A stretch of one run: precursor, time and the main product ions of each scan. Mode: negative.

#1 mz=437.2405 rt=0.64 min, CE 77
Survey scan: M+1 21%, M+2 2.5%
mass  I
61.9884  999

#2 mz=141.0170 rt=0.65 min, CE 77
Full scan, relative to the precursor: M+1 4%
mass  I
59.0139  999

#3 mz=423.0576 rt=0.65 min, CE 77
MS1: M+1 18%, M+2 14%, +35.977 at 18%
mass  I
61.9884  23
266.9641  83
345.0103  999
346.0115  28

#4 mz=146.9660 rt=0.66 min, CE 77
mass  I
45.9935  33
61.9884  999

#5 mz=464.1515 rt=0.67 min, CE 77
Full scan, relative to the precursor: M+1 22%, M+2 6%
mass  I
61.9884  999
89.0244  75

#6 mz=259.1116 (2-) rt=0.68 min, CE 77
mass  I
79.9574  257
95.9523  43
96.9601  999
259.1116  466
421.2630  159
422.2667  38

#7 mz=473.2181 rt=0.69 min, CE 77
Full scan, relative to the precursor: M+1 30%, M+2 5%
mass  I
59.0139  999

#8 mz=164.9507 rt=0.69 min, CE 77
mass  I
59.9673  57
74.9908  311
75.9623  76
79.9574  52
85.0295  22
87.0088  28
91.0221  43
93.0014  80
149.0097  999

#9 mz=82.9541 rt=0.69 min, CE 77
mass  I
41.0145  6
50.9643  19
66.9593  113
82.9542  999

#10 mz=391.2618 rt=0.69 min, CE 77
mass  I
59.0139  304
61.9884  546
79.9575  60
80.9653  80
146.9658  180
149.1235  38
221.1549  90
227.1080  999
227.2019  69
228.1115  67
290.1878  130
291.1911  495
309.1100  42
309.9420  40

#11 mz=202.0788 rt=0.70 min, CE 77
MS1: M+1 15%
mass  I
59.0138  864
118.0412  857
121.0298  999
123.0452  996

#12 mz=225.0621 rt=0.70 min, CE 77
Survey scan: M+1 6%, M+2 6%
mass  I
59.0139  526
59.9673  81
61.9883  63
74.9908  169
75.9622  129
76.9701  119
93.0014  74
150.9890  44
151.9242  40
152.9683  164
153.9397  43
165.0410  66
178.9293  28
208.9764  999

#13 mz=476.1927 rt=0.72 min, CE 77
mass  I
59.0139  86
61.9884  209
78.9591  69
79.9574  67
171.1392  29
189.9647  139
219.9748  62
227.2023  38
253.2178  33
255.2331  999
256.2365  70
281.2491  27
283.2649  45
345.0106  33

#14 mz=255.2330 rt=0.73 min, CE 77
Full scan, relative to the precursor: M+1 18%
mass  I
255.2331  999
255.2676  6

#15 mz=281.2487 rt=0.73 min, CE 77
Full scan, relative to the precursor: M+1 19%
mass  I
281.2487  999

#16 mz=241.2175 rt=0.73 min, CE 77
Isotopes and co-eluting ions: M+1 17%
mass  I
241.2174  999
241.2495  8

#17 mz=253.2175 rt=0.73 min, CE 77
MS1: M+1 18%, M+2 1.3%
mass  I
253.1829  7
253.2174  999

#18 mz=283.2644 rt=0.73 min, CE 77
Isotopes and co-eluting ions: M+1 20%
mass  I
283.2645  999

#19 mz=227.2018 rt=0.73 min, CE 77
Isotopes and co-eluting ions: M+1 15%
mass  I
227.1075  5
227.2018  999

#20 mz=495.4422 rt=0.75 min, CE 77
mass  I
61.9884  999
79.9575  171
108.0218  57
146.9662  193
158.9777  113
171.9833  266
220.1473  82
221.1551  142
225.9266  249
236.1044  197
255.2334  86
293.1759  66
415.3210  58
417.2101  116

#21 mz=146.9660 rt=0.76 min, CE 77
mass  I
45.9935  31
61.9884  999

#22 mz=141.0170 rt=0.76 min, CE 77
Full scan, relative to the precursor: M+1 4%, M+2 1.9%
mass  I
59.0139  999

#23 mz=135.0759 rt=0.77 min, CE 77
mass  I
89.0430  20
90.0826  6
106.0776  31
109.9425  5
135.0760  999

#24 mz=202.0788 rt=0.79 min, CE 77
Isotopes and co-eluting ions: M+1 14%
mass  I
59.0139  182
96.9075  21
121.0298  92
135.0760  23
158.9774  999
181.8699  21

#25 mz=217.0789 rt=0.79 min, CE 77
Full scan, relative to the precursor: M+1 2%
mass  I
59.0139  261
61.9884  25
79.9574  63
80.9652  87
135.0759  999
174.9925  60

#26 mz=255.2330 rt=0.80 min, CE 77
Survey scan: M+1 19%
mass  I
255.1977  7
255.2060  5
255.2330  999
255.2683  7

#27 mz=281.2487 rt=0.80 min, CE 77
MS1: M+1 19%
mass  I
199.1708  6
281.2487  999

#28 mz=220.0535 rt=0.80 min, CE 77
mass  I
61.9884  999
101.9809  69
135.0759  195

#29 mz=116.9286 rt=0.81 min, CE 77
mass  I
59.0138  14
99.9258  299
100.9261  9
116.9287  999

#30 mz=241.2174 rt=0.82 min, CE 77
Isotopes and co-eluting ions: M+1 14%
mass  I
59.0139  6
241.2174  999

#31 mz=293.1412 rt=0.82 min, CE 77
mass  I
135.0759  999
175.0683  61
220.1470  85
221.1548  145
236.1055  103

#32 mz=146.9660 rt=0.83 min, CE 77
mass  I
45.9935  31
61.9884  999

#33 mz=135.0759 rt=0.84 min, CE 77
mass  I
52.9351  7
70.9127  6
89.0429  26
90.0830  6
106.0778  29
135.0760  999

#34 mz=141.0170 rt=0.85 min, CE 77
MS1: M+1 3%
mass  I
59.0139  999

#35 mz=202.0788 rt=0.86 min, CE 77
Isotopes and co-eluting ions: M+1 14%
mass  I
59.0139  110
61.9884  25
117.9291  30
121.0297  44
129.0012  20
135.0761  51
158.9775  999

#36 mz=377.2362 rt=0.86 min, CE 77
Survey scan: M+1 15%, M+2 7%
mass  I
59.0140  40
61.9884  778
76.8850  26
79.9575  41
101.9808  43
121.8663  29
135.0760  175
146.9663  102
206.9969  31
219.0508  32
220.0543  76
255.2338  61
281.2487  999
307.3807  28

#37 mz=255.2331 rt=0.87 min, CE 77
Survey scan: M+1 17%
mass  I
255.1978  6
255.2060  5
255.2332  999
255.2685  8

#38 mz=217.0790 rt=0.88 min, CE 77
mass  I
59.0139  114
61.9884  23
79.9574  35
80.9653  50
91.0401  23
135.0760  999
174.9924  22

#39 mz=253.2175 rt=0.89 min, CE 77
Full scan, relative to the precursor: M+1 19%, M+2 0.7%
mass  I
57.9757  5
253.2175  999

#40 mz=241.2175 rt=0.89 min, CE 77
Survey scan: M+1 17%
mass  I
241.1850  7
241.2175  999
241.2495  7

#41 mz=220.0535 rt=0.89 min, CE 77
mass  I
61.9884  999
101.9810  62
135.0760  186

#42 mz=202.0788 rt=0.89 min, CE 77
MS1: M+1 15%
mass  I
54.9586  165
55.9885  144
78.8888  134
79.9607  138
91.0375  154
118.8985  147
119.0208  154
146.1186  155
158.9776  999

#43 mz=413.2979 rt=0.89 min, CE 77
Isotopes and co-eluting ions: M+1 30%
mass  I
61.9884  39
135.0760  999
255.2329  60

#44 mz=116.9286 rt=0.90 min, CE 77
mass  I
59.0139  9
71.0140  6
99.9259  308
100.9262  8
116.9287  999

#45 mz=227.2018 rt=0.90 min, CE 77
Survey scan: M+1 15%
mass  I
227.1725  6
227.1786  6
227.2017  999
227.2253  5
227.2316  7

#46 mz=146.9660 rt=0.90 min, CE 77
mass  I
45.9935  30
61.9884  999

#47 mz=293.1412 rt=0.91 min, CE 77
mass  I
135.0760  999
175.0685  55
221.1548  39
236.1055  35

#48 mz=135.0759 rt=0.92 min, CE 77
mass  I
41.0508  7
44.9555  7
48.9287  7
52.9810  7
65.8815  7
83.9726  7
84.0190  8
89.0428  15
106.0776  38
109.9424  8
135.0760  999

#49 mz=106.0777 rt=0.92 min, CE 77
mass  I
59.9966  166
106.0777  999

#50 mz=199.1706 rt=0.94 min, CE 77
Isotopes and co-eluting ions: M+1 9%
mass  I
61.9883  5
199.1703  999

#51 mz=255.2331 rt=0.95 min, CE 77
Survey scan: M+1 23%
mass  I
255.1978  9
255.2331  999
255.2677  6

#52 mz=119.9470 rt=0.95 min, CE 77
mass  I
45.9935  55
61.9884  593
79.9574  999
89.9656  31
119.9473  32

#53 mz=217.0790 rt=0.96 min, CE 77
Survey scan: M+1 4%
mass  I
59.0139  100
79.9574  22
80.9652  26
135.0760  999

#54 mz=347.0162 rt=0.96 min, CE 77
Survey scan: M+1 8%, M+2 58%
mass  I
61.9884  45
74.9620  61
89.9490  32
92.9281  33
135.0760  999
144.9619  450
188.9516  338
193.0345  552
228.9443  29

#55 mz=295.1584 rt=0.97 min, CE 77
mass  I
52.9393  114
59.0140  246
61.9885  550
80.9654  197
83.9458  124
133.8389  118
135.0761  398
137.0805  257
194.9431  137
199.1703  999
254.8358  138
271.7531  125

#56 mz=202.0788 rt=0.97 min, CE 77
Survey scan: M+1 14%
mass  I
59.0139  379
61.9884  24
79.9574  56
80.9654  38
96.1302  24
117.9290  80
121.0297  36
129.0561  28
135.0763  79
137.9407  55
155.9035  21
158.9775  999
160.9565  98
190.8766  21

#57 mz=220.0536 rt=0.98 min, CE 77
mass  I
61.9884  999
101.9809  69
116.9680  20
135.0760  170

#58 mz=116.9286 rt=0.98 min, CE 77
mass  I
59.0138  8
99.9259  283
100.9260  10
116.9287  999

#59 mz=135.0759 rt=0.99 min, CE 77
mass  I
60.9263  7
89.0430  21
106.0776  36
135.0760  999

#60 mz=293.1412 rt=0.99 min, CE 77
mass  I
59.0139  30
61.9884  47
135.0760  999
175.0684  64
221.1550  32
236.1058  34

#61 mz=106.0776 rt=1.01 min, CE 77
mass  I
53.0484  11
59.9966  146
65.9898  11
68.9304  13
83.9209  11
98.0819  11
101.9292  12
106.0777  999

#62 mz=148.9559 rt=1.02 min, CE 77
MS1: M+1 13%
mass  I
41.9986  137
61.9884  999
63.9927  997
78.9190  299
79.9576  452
105.0345  130
118.9081  535
121.0298  421
131.0336  104
141.1428  108

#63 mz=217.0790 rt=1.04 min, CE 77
mass  I
59.0139  182
61.9884  37
79.9573  30
80.9654  48
135.0760  999
174.9925  36

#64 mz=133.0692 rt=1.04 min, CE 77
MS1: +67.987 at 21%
mass  I
46.9944  72
73.0421  71
80.9654  212
88.0400  83
105.0744  166
115.0041  89
133.0694  999

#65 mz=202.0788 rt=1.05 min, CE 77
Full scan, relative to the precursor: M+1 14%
mass  I
59.0138  306
64.9335  31
79.9576  68
117.9289  86
135.0762  80
137.9409  49
158.9775  999
160.0545  32

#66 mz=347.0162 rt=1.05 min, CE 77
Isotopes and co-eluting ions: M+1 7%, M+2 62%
mass  I
61.9883  32
74.9619  49
89.9490  34
92.9280  27
135.0759  999
144.9618  434
188.9516  324
193.0345  504
228.9442  28

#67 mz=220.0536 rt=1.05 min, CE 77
mass  I
61.9884  999
101.9809  66
135.0760  174

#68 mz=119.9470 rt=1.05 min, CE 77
mass  I
45.9935  89
61.9884  968
79.9574  999
89.9656  23
119.9473  62

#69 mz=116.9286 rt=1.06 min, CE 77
mass  I
99.9259  304
116.9287  999

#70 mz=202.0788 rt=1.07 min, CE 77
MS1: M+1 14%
mass  I
46.1981  437
47.5793  414
48.4394  490
66.6207  482
67.9191  472
82.3627  456
89.7244  426
90.8117  464
158.9777  999

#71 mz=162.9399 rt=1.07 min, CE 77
mass  I
45.9935  35
61.9884  999
116.9212  27
118.9927  198
135.9457  22

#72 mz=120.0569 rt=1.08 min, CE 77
mass  I
45.9935  86
61.9884  999
79.9574  880
89.9656  25
91.0587  54
120.0570  579

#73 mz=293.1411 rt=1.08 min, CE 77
mass  I
59.0139  119
61.9884  268
71.0140  29
79.9574  83
80.9653  22
96.9603  41
122.9760  134
135.0760  999
146.9662  44
174.9927  43
175.0686  50
220.1476  88
221.1550  143
236.1055  151

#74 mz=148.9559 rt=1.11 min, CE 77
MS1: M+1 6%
mass  I
51.9470  105
61.9884  999
63.9926  955
65.0150  76
67.8956  84
79.9576  284
118.9081  414
119.9060  127
121.0297  462

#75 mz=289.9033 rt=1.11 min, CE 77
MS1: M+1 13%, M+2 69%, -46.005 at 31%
mass  I
59.0140  24
61.9884  999
74.0072  29
119.9473  46
135.9211  86
144.9619  142
146.9662  88
188.9517  59

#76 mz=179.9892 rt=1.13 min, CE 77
mass  I
45.9934  23
61.0675  18
61.9884  67
68.9958  270
78.9189  27
121.9441  19
148.0406  165
179.9890  999

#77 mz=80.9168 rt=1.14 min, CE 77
mass  I
80.9169  999
80.9652  27

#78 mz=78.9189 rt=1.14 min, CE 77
mass  I
78.9189  999

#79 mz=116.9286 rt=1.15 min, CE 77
mass  I
99.9259  280
116.9287  999

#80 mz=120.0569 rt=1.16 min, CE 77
mass  I
45.9935  11
51.0030  7
55.9621  7
61.9884  165
74.0193  7
75.0638  8
79.9574  123
90.0543  7
90.0579  7
91.0586  123
110.9236  7
120.0570  999

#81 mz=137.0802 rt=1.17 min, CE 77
mass  I
41.9986  114
61.9884  200
66.0099  73
76.9701  103
77.9655  92
78.9189  572
78.9591  80
79.9575  114
93.0348  151
94.9807  237
109.9421  83
110.9456  151
111.9376  980
137.0802  999

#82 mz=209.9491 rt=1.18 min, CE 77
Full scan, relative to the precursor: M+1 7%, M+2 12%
mass  I
61.9884  999
209.9491  252

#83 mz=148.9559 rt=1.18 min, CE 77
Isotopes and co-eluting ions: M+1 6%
mass  I
42.9023  102
61.9884  675
63.9926  999
79.9574  302
118.9079  449
121.0296  805
121.9387  88

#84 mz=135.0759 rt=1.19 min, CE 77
mass  I
89.0430  19
90.0827  11
106.0777  46
109.9421  10
135.0760  999

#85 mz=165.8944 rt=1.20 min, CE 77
mass  I
45.9935  35
61.9884  735
80.9169  999
85.0409  27
165.8944  173

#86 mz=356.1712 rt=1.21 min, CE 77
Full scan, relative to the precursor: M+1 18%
mass  I
61.9884  999
78.9189  36
80.9170  29

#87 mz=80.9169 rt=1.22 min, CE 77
mass  I
80.9169  999
80.9652  5

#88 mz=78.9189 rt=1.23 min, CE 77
mass  I
78.9189  999

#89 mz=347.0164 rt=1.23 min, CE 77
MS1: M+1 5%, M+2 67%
mass  I
61.9883  49
74.9619  42
89.9490  23
92.9280  29
135.0759  999
144.9618  496
188.9516  347
192.9586  22
193.0345  556
228.9447  33

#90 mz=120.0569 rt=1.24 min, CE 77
mass  I
53.0203  7
60.9886  8
61.9884  48
75.0637  8
79.9574  38
91.0586  120
94.0724  7
96.9599  7
120.0570  999

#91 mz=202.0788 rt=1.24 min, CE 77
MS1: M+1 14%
mass  I
59.0140  802
103.0304  652
158.9779  999
160.1967  647

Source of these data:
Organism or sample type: Mus musculus
Acquired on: Thermo orbitrap exploris 240
Sample: time: 6 h; treatment: 13C-labelled BCAA (Leu, Ile, Val) tracer; material: differentiated brown adipocytes; genotype: MBC knockout; Cell; chromatography: HILIC; ACQUITY UPLC BEH Amide (100 × 2.1mm, 1.7um)
Dataset: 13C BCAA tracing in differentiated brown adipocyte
